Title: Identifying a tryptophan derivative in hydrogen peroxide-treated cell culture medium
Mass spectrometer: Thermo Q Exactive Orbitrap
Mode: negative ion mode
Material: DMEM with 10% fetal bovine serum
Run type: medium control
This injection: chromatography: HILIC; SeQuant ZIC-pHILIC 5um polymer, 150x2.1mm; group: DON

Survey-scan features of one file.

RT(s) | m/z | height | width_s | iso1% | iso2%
234 | 93.000 | 3.9e5 | 15 | - | -
237 | 165.978 | 5.5e6 | 12 | 7 | 7
238 | 121.028 | 3.9e5 | 18 | - | -
241 | 172.991 | 2.1e5 | 13 | - | -
243 | 106.020 | 2.8e5 | 17 | - | -
243 | 164.020 | 2.0e5 | 25 | - | -
245 | 115.039 | 4.1e5 | 34 | - | -
249 | 106.021 | 2.5e5 | 29 | - | -
250 | 173.082 | 4.0e5 | 95 | - | -
250 | 82.029 | 3.3e5 | 17 | - | -
251 | 101.060 | 5.1e5 | 46 | - | -
251 | 213.089 | 3.2e5 | 97 | 11 | -
251 | 106.060 | 3.1e5 | 12 | 8 | -
256 | 91.029 | 1.8e6 | 127 | - | -
256 | 171.067 | 8.6e5 | 94 | - | -
256 | 123.055 | 7.1e5 | 132 | - | -
256 | 82.029 | 3.4e5 | 13 | - | -
256 | 96.056 | 2.7e5 | 108 | - | -
258 | 116.933 | 3.9e5 | 17 | - | -
258 | 123.901 | 3.4e5 | 20 | - | -
259 | 114.935 | 8.4e5 | 19 | - | -
259 | 105.935 | 1.7e5 | 19 | - | -
269 | 121.028 | 5.0e5 | 31 | - | -
272 | 130.040 | 8.0e5 | 93 | - | -
272 | 162.066 | 4.8e5 | 109 | - | -
272 | 116.024 | 2.3e5 | 69 | - | -
272 | 119.060 | 1.9e5 | 87 | - | -
274 | 162.902 | 2.2e5 | 13 | - | -
276 | 106.060 | 3.1e5 | 37 | - | -
279 | 121.040 | 5.9e5 | 23 | 6 | -
284 | 165.077 | 4.9e5 | 34 | 8 | -
284 | 82.029 | 3.2e5 | 15 | - | -
284 | 106.020 | 3.0e5 | 10 | - | -
289 | 106.060 | 1.9e5 | 9 | - | -
296 | 106.060 | 2.5e5 | 21 | 6 | -
300 | 92.024 | 1.4e6 | 100 | - | -
300 | 82.040 | 1.4e6 | 102 | - | -
300 | 68.013 | 5.4e5 | 20 | - | -
300 | 111.055 | 4.9e5 | 96 | - | -
300 | 95.024 | 4.3e5 | 104 | - | -
300 | 82.029 | 3.6e5 | 13 | - | -
300 | 97.040 | 3.3e5 | 89 | - | -
300 | 106.020 | 3.1e5 | 15 | - | -
310 | 87.044 | 5.8e5 | 30 | 3 | -
312 | 106.021 | 1.8e5 | 12 | - | -
317 | 147.067 | 4.3e5 | 15 | - | -
320 | 133.991 | 7.8e5 | 19 | 3 | 4
323 | 147.067 | 3.9e5 | 8 | - | -
324 | 82.029 | 2.3e5 | 25 | - | -
331 | 147.067 | 4.2e5 | 11 | - | -
332 | 106.020 | 1.9e5 | 5 | - | -
336 | 82.029 | 2.2e5 | 81 | - | -
337 | 166.017 | 6.5e6 | 20 | 4 | 4
337 | 339.983 | 3.0e5 | 13 | - | -
339 | 115.039 | 3.4e5 | 31 | 6 | -
341 | 106.060 | 2.1e5 | 7 | - | -
343 | 147.067 | 4.3e5 | 29 | - | -
357 | 134.046 | 2.5e5 | 23 | - | -
360 | 87.008 | 4.0e5 | 20 | 3 | -
361 | 259.120 | 3.5e5 | 28 | 15 | -
369 | 218.103 | 1.9e6 | 26 | 8 | -
372 | 152.046 | 9.6e5 | 22 | 5 | -
372 | 108.056 | 3.7e5 | 24 | - | -
373 | 73.028 | 2.0e6 | 21 | 2 | -
375 | 110.975 | 5.0e5 | 15 | - | -
377 | 124.006 | 8.4e5 | 17 | 2 | 4
384 | 131.035 | 5.7e5 | 32 | - | -
384 | 133.051 | 4.4e5 | 41 | - | -
384 | 147.067 | 2.4e5 | 8 | - | -
393 | 93.000 | 3.5e5 | 19 | - | -
400 | 82.953 | 4.6e5 | 13 | - | -
404 | 111.019 | 4.5e5 | 21 | 4 | -
404 | 243.062 | 2.5e5 | 18 | 8 | -
404 | 292.140 | 2.0e5 | 26 | - | -
405 | 306.058 | 2.2e5 | 16 | 10 | -
406 | 165.038 | 2.9e5 | 21 | - | -
410 | 164.071 | 8.1e6 | 18 | 10 | -
410 | 164.034 | 3.8e6 | 21 | - | -
410 | 174.098 | 2.7e6 | 17 | - | -
410 | 120.044 | 6.7e5 | 21 | - | -
410 | 173.095 | 1.9e5 | 15 | - | -
415 | 338.037 | 2.7e5 | 22 | - | -
415 | 338.001 | 1.7e5 | 22 | 8 | 7
424 | 96.976 | 2.0e5 | 85 | - | -
426 | 89.023 | 1.1e7 | 21 | 3 | -
426 | 232.924 | 2.8e5 | 17 | - | -
428 | 172.957 | 2.2e6 | 22 | - | -
428 | 154.946 | 3.5e5 | 23 | - | -
430 | 173.957 | 1.9e5 | 22 | - | -
435 | 304.053 | 1.9e5 | 15 | 5 | 6
437 | 133.051 | 2.7e5 | 19 | - | -
442 | 130.086 | 1.1e7 | 18 | 6 | -
442 | 137.103 | 2.2e6 | 17 | - | -
442 | 302.998 | 6.5e5 | 9 | 3 | 6
442 | 131.083 | 3.4e5 | 17 | 6 | -
445 | 129.031 | 1.6e7 | 18 | 5 | 4
445 | 128.034 | 2.6e6 | 18 | - | -
445 | 145.051 | 7.8e5 | 25 | 6 | -
445 | 163.062 | 6.3e5 | 46 | 6 | -
445 | 91.029 | 6.0e5 | 50 | - | -
445 | 148.051 | 4.5e5 | 22 | - | -
445 | 121.051 | 4.3e5 | 23 | - | -
445 | 136.051 | 4.1e5 | 22 | - | -
445 | 133.051 | 4.0e5 | 7 | - | -
445 | 122.035 | 3.9e5 | 22 | - | -
445 | 157.051 | 3.6e5 | 22 | - | -
445 | 159.067 | 3.2e5 | 18 | - | -
445 | 171.067 | 3.0e5 | 22 | - | -
445 | 118.040 | 2.7e5 | 22 | 5 | -
445 | 147.067 | 2.5e5 | 23 | 8 | -
445 | 134.048 | 2.5e5 | 15 | - | -
445 | 175.062 | 2.4e5 | 12 | - | -
445 | 90.009 | 2.2e5 | 5 | - | -
445 | 177.077 | 1.9e5 | 23 | 8 | -
445 | 108.019 | 1.9e5 | 46 | - | -
445 | 162.066 | 1.8e5 | 22 | - | -
445 | 172.062 | 1.8e5 | 22 | 10 | -
445 | 189.078 | 1.8e5 | 23 | - | -
448 | 151.013 | 3.7e5 | 15 | 4 | -
449 | 214.009 | 2.7e5 | 10 | 5 | -
460 | 231.943 | 2.8e5 | 17 | - | -
460 | 249.893 | 2.3e5 | 11 | - | -
461 | 209.948 | 2.3e6 | 14 | 12 | 13
464 | 146.965 | 4.4e6 | 22 | - | -
464 | 225.926 | 4.1e5 | 14 | - | -
464 | 133.051 | 3.4e5 | 29 | - | -
469 | 137.103 | 1.7e6 | 18 | - | -
469 | 131.090 | 5.6e5 | 18 | 2 | -
469 | 131.083 | 3.9e5 | 18 | 5 | -
470 | 235.953 | 7.7e5 | 47 | - | -
474 | 313.931 | 2.3e5 | 58 | 16 | 9
478 | 144.029 | 2.2e5 | 17 | 5 | -
480 | 146.045 | 4.7e5 | 16 | 5 | -
481 | 148.043 | 1.5e6 | 16 | - | -
481 | 137.035 | 2.1e5 | 17 | 7 | -
483 | 154.057 | 1.8e6 | 14 | - | -
483 | 322.009 | 1.9e5 | 13 | - | -
484 | 203.082 | 1.4e6 | 17 | 11 | -
484 | 328.023 | 2.2e5 | 14 | 11 | 10
491 | 171.065 | 5.2e5 | 21 | 7 | -
497 | 215.837 | 2.1e5 | 12 | - | -
498 | 126.904 | 1.8e6 | 12 | - | -
510 | 145.051 | 2.8e5 | 25 | 7 | 3
510 | 131.035 | 2.1e5 | 11 | - | -
510 | 136.051 | 1.7e5 | 26 | 5 | -
512 | 163.062 | 2.3e5 | 27 | - | -
516 | 100.985 | 5.8e5 | 600 | - | -
517 | 131.035 | 2.2e5 | 10 | 5 | -
527 | 233.078 | 3.4e5 | 16 | - | -
527 | 143.045 | 2.2e5 | 15 | 4 | 6
527 | 296.074 | 2.0e5 | 15 | 7 | -
532 | 116.071 | 7.1e6 | 16 | 0 | -
532 | 122.084 | 1.3e6 | 16 | - | -
532 | 117.074 | 3.6e5 | 16 | 7 | -
533 | 131.035 | 2.2e5 | 7 | - | -
535 | 107.035 | 1.6e6 | 21 | 4 | -
535 | 132.056 | 3.9e5 | 22 | 6 | 2
535 | 163.062 | 2.4e5 | 22 | - | -
535 | 107.043 | 2.1e5 | 21 | - | -
535 | 136.051 | 1.8e5 | 19 | 4 | -
536 | 145.051 | 2.8e5 | 19 | - | -
546 | 114.055 | 6.2e5 | 14 | 4 | 2
547 | 120.069 | 8.9e5 | 14 | - | -
547 | 115.052 | 3.4e5 | 14 | 4 | -
561 | 180.066 | 8.6e6 | 16 | 9 | 1
561 | 202.048 | 6.3e5 | 20 | 8 | -
561 | 383.123 | 3.8e5 | 14 | 16 | -
561 | 212.075 | 1.8e5 | 20 | 5 | 11
561 | 189.090 | 1.7e5 | 15 | - | -
562 | 190.093 | 2.9e6 | 15 | - | -
562 | 354.032 | 8.0e5 | 15 | 6 | 6
562 | 364.059 | 2.4e5 | 14 | 9 | 5
562 | 96.976 | 2.3e5 | 140 | - | -
562 | 393.150 | 2.1e5 | 15 | 11 | -
565 | 145.051 | 2.1e5 | 20 | - | -
570 | 76.969 | 3.0e5 | 255 | - | -
573 | 172.957 | 3.2e6 | 116 | - | -
573 | 154.946 | 5.3e5 | 116 | - | -
573 | 173.957 | 2.9e5 | 116 | - | -
573 | 135.029 | 2.9e5 | 14 | 4 | -
573 | 174.954 | 1.9e5 | 115 | - | -
574 | 95.979 | 3.3e5 | 255 | - | -
578 | 245.043 | 3.8e5 | 10 | 7 | -
583 | 96.976 | 2.2e5 | 6 | - | -
585 | 211.001 | 1.7e6 | 14 | 5 | 1
587 | 164.038 | 2.9e6 | 11 | 5 | 4
587 | 338.004 | 5.7e5 | 11 | 2 | 10
588 | 129.018 | 8.8e5 | 24 | 5 | -
588 | 96.976 | 2.2e5 | 12 | - | -
595 | 90.970 | 4.4e5 | 143 | - | -
598 | 123.901 | 3.7e5 | 46 | - | -
600 | 176.825 | 2.4e5 | 6 | - | -
601 | 174.828 | 7.7e5 | 8 | - | -
603 | 170.832 | 3.7e6 | 13 | 4 | 80
603 | 168.835 | 2.4e6 | 13 | - | -
603 | 280.104 | 4.9e5 | 17 | 10 | -
604 | 115.003 | 7.8e5 | 11 | 4 | -
604 | 167.836 | 2.0e5 | 10 | - | -
607 | 209.934 | 7.1e5 | 13 | 13 | 39
607 | 155.910 | 3.4e5 | 10 | 11 | 75
608 | 208.934 | 7.8e6 | 15 | - | -
608 | 210.931 | 3.3e6 | 13 | - | -
608 | 286.912 | 1.7e6 | 15 | - | -
608 | 288.909 | 6.7e5 | 15 | - | -
608 | 130.956 | 3.8e5 | 16 | - | -
608 | 287.912 | 2.0e5 | 15 | 11 | 44
609 | 308.099 | 2.3e6 | 10 | 11 | 2
609 | 217.048 | 7.8e5 | 10 | 6 | 32
609 | 232.924 | 5.5e5 | 17 | - | -
609 | 134.894 | 2.7e5 | 20 | - | -
609 | 336.899 | 2.5e5 | 19 | 24 | 11
609 | 344.076 | 1.8e5 | 10 | 11 | 38
611 | 330.919 | 1.4e6 | 19 | 20 | 42
611 | 312.908 | 8.6e5 | 19 | 21 | 39
611 | 329.923 | 3.0e5 | 17 | - | -
613 | 92.927 | 2.0e6 | 25 | - | -
613 | 130.888 | 1.4e6 | 16 | 10 | 37
613 | 94.924 | 1.3e6 | 25 | - | -
613 | 128.891 | 1.2e6 | 16 | 12 | -
613 | 311.912 | 1.9e5 | 19 | - | -
613 | 96.951 | 1.8e5 | 7 | - | -
614 | 146.866 | 3.5e5 | 16 | - | -
614 | 258.921 | 3.4e5 | 19 | - | -
614 | 144.869 | 3.3e5 | 16 | - | -
614 | 96.921 | 2.0e5 | 24 | - | -
615 | 276.932 | 2.2e5 | 19 | - | -
615 | 246.057 | 2.0e5 | 27 | - | -
618 | 252.941 | 2.2e5 | 18 | - | -
620 | 198.954 | 3.2e5 | 18 | - | -
620 | 96.986 | 2.5e5 | 18 | - | -
622 | 140.975 | 3.5e5 | 13 | - | -
622 | 96.952 | 2.7e5 | 15 | - | -
624 | 70.945 | 1.4e6 | 15 | - | -
624 | 72.942 | 1.1e6 | 15 | - | -
624 | 142.972 | 4.0e5 | 13 | - | -
624 | 195.976 | 3.8e5 | 12 | - | -
624 | 87.972 | 2.9e5 | 13 | - | -
624 | 193.978 | 2.6e5 | 13 | - | -
624 | 74.939 | 2.2e5 | 12 | - | -
624 | 89.969 | 1.9e5 | 13 | - | -
624 | 197.973 | 1.8e5 | 12 | - | -
626 | 112.984 | 3.4e6 | 18 | 2 | -
627 | 319.007 | 3.4e5 | 11 | 9 | 31
627 | 195.050 | 2.2e5 | 15 | 8 | -
627 | 97.972 | 2.2e5 | 21 | - | -
627 | 68.995 | 2.1e5 | 14 | - | -
627 | 283.030 | 1.9e5 | 15 | - | -
629 | 96.969 | 2.2e7 | 27 | 1 | 38
629 | 117.018 | 3.5e5 | 15 | 4 | -
630 | 292.072 | 7.4e6 | 11 | 9 | 31
630 | 308.112 | 8.3e5 | 11 | 12 | -
630 | 214.974 | 3.6e5 | 10 | 6 | 36
630 | 215.088 | 3.0e5 | 11 | - | -
630 | 215.010 | 2.4e5 | 29 | 11 | -
630 | 129.055 | 2.0e5 | 58 | 9 | -
632 | 215.032 | 4.3e7 | 10 | 7 | 36
632 | 242.080 | 3.2e6 | 11 | 8 | 1
632 | 170.832 | 1.6e6 | 8 | 5 | 55
632 | 75.008 | 7.5e5 | 62 | 2 | -
632 | 174.828 | 3.6e5 | 8 | - | -
632 | 134.864 | 3.0e5 | 44 | - | -
632 | 174.826 | 1.8e5 | 8 | - | -
633 | 132.867 | 6.0e5 | 44 | - | -
635 | 115.039 | 2.6e5 | 50 | 6 | -
635 | 241.072 | 2.1e5 | 13 | - | -
637 | 318.096 | 1.4e7 | 13 | 9 | 2
637 | 171.006 | 8.2e6 | 13 | 3 | 1
637 | 256.095 | 2.1e6 | 13 | 8 | 1
637 | 197.021 | 1.8e6 | 13 | 5 | 1
637 | 367.105 | 1.5e6 | 13 | 12 | 3
637 | 366.109 | 3.5e5 | 13 | - | -
637 | 436.159 | 3.4e5 | 11 | 17 | -
637 | 226.048 | 3.4e5 | 13 | - | -
637 | 125.000 | 2.0e5 | 11 | - | -
637 | 181.026 | 1.8e5 | 13 | - | -
639 | 107.035 | 3.1e5 | 10 | - | -
640 | 118.050 | 8.5e6 | 12 | 4 | 1
640 | 123.060 | 1.1e6 | 12 | - | -
640 | 74.024 | 2.3e5 | 14 | - | -
642 | 298.114 | 4.7e6 | 10 | 10 | 2
642 | 303.125 | 5.7e5 | 11 | 5 | -
645 | 130.061 | 2.5e5 | 13 | - | -
647 | 123.901 | 5.2e5 | 125 | - | -
647 | 88.039 | 4.1e5 | 16 | 3 | -
647 | 164.979 | 2.1e5 | 6 | 9 | -
651 | 165.018 | 2.9e7 | 14 | 9 | 1
651 | 121.028 | 7.3e6 | 14 | 7 | -
651 | 241.012 | 4.6e5 | 13 | 6 | -
654 | 92.046 | 2.7e5 | 12 | - | -
654 | 164.980 | 2.6e5 | 17 | 9 | -
655 | 154.061 | 3.3e6 | 24 | 6 | -
655 | 139.984 | 2.0e5 | 12 | - | -
656 | 163.073 | 2.4e6 | 24 | - | -
656 | 334.126 | 3.7e5 | 20 | 13 | -
658 | 179.055 | 2.7e6 | 17 | 6 | 1
658 | 359.120 | 1.3e6 | 15 | 11 | 2
658 | 343.137 | 2.9e5 | 20 | 7 | -
658 | 141.016 | 2.8e5 | 19 | - | -
658 | 266.088 | 2.3e5 | 12 | 8 | -
659 | 89.023 | 2.1e6 | 40 | 2 | -
659 | 101.023 | 1.0e6 | 21 | 3 | -
659 | 143.034 | 4.8e5 | 21 | - | -
659 | 95.975 | 2.0e5 | 10 | - | -
660 | 119.034 | 5.1e5 | 18 | - | -
662 | 71.013 | 1.4e6 | 20 | - | -
662 | 113.023 | 1.4e6 | 20 | 5 | -
662 | 161.045 | 1.1e6 | 15 | 6 | -
663 | 367.105 | 1.9e6 | 10 | 10 | 2
663 | 242.051 | 9.9e5 | 25 | 6 | 2
663 | 366.109 | 4.2e5 | 10 | - | -
663 | 131.034 | 2.1e5 | 44 | 6 | -
663 | 125.899 | 2.0e5 | 81 | - | -
665 | 361.008 | 2.1e5 | 18 | 10 | 8
665 | 325.125 | 1.8e5 | 10 | - | -
666 | 326.122 | 5.4e6 | 11 | 11 | 2
668 | 150.078 | 7.8e5 | 13 | - | -
669 | 146.058 | 3.6e7 | 14 | 6 | 1
669 | 128.047 | 1.6e6 | 13 | 5 | -
669 | 145.061 | 1.1e6 | 13 | - | -
669 | 315.107 | 8.0e5 | 11 | 10 | -
671 | 124.006 | 5.1e6 | 11 | 2 | 4
671 | 168.040 | 7.5e5 | 15 | 5 | -
671 | 320.024 | 5.5e5 | 13 | - | -
671 | 293.125 | 2.8e5 | 10 | 11 | -
671 | 293.056 | 1.8e5 | 9 | 7 | -
672 | 265.083 | 3.3e5 | 14 | - | -
672 | 146.090 | 2.7e5 | 12 | 5 | -
673 | 152.001 | 2.8e5 | 12 | 4 | 5
673 | 146.089 | 2.2e5 | 7 | 6 | -
679 | 151.062 | 5.7e5 | 13 | - | -
680 | 146.045 | 1.9e7 | 13 | 5 | 4
680 | 147.042 | 1.6e7 | 14 | 5 | 1
680 | 152.059 | 5.5e6 | 14 | - | -
680 | 128.034 | 1.2e6 | 14 | 5 | 4
680 | 102.055 | 1.1e6 | 14 | 4 | 3
680 | 129.031 | 9.8e5 | 24 | 4 | -
680 | 107.065 | 2.4e5 | 13 | - | -
680 | 316.078 | 2.4e5 | 10 | 9 | -
680 | 134.048 | 2.3e5 | 10 | - | -
682 | 103.052 | 9.2e5 | 14 | 4 | -
682 | 168.027 | 3.8e5 | 14 | 5 | 4
682 | 169.024 | 3.4e5 | 13 | 5 | -
682 | 151.055 | 2.0e5 | 13 | - | -
682 | 146.077 | 1.9e5 | 9 | 6 | -
685 | 320.011 | 3.3e5 | 13 | - | -
685 | 84.008 | 2.0e5 | 784 | - | -
686 | 244.059 | 1.1e6 | 17 | 6 | 1
686 | 182.058 | 5.2e5 | 17 | 5 | -
686 | 321.008 | 2.7e5 | 13 | - | -
690 | 76.969 | 4.7e5 | 85 | - | -
691 | 94.979 | 9.9e6 | 176 | 0 | 3
691 | 172.957 | 4.0e6 | 20 | 0 | 6
691 | 154.946 | 6.7e5 | 20 | - | -
691 | 95.979 | 4.7e5 | 159 | - | -
691 | 232.924 | 4.4e5 | 99 | - | -
691 | 173.957 | 3.9e5 | 19 | 11 | 4
691 | 210.931 | 2.6e5 | 15 | - | -
695 | 208.934 | 6.7e5 | 13 | - | -
695 | 92.046 | 4.0e5 | 12 | - | -
695 | 88.039 | 1.9e5 | 12 | - | -
697 | 137.040 | 7.1e6 | 12 | 0 | 1
697 | 132.029 | 3.2e6 | 12 | 4 | 3
697 | 133.026 | 2.0e6 | 12 | 4 | -
701 | 214.048 | 3.3e6 | 12 | 5 | 1
701 | 235.953 | 4.9e5 | 85 | - | -
701 | 166.053 | 3.1e5 | 236 | - | -
701 | 313.931 | 1.9e5 | 94 | 15 | 10
702 | 181.013 | 3.3e5 | 14 | 7 | -
704 | 74.024 | 7.8e5 | 14 | 2 | -
708 | 104.034 | 4.9e6 | 15 | 3 | 1
708 | 278.000 | 1.3e6 | 15 | 2 | 6
708 | 231.060 | 2.3e5 | 12 | 5 | -
709 | 108.041 | 1.3e6 | 14 | - | -
709 | 105.031 | 4.7e5 | 14 | 3 | 5
709 | 273.038 | 2.9e5 | 12 | 7 | -
711 | 282.008 | 2.9e5 | 15 | - | -
717 | 106.040 | 1.1e6 | 15 | 4 | -
717 | 107.035 | 3.9e5 | 8 | - | -
720 | 117.018 | 1.0e6 | 13 | 4 | -
720 | 147.029 | 1.0e6 | 13 | 4 | 1
723 | 341.109 | 3.8e5 | 13 | 11 | -
743 | 145.013 | 9.3e5 | 13 | 5 | 1
743 | 101.023 | 2.9e5 | 13 | 3 | -
750 | 239.016 | 2.6e5 | 14 | 5 | 8
754 | 103.003 | 6.9e5 | 11 | 3 | -
756 | 333.059 | 8.3e5 | 10 | 8 | 2
765 | 156.942 | 2.0e5 | 119 | - | -
768 | 133.013 | 1.2e6 | 13 | 4 | 3
771 | 83.024 | 1.8e5 | 168 | - | -
776 | 165.018 | 3.2e5 | 14 | 8 | -
788 | 179.055 | 5.3e6 | 16 | 6 | 1
788 | 215.032 | 2.9e5 | 14 | 8 | 33
788 | 201.037 | 2.4e5 | 14 | - | -
788 | 359.120 | 2.2e5 | 10 | 11 | -
788 | 161.045 | 1.8e5 | 14 | 6 | -
792 | 170.833 | 1.7e5 | 6 | - | -
803 | 106.040 | 1.7e6 | 24 | 5 | -
803 | 107.035 | 6.2e5 | 23 | - | -
803 | 109.040 | 2.0e5 | 24 | 3 | -
818 | 199.969 | 5.0e5 | 12 | - | -
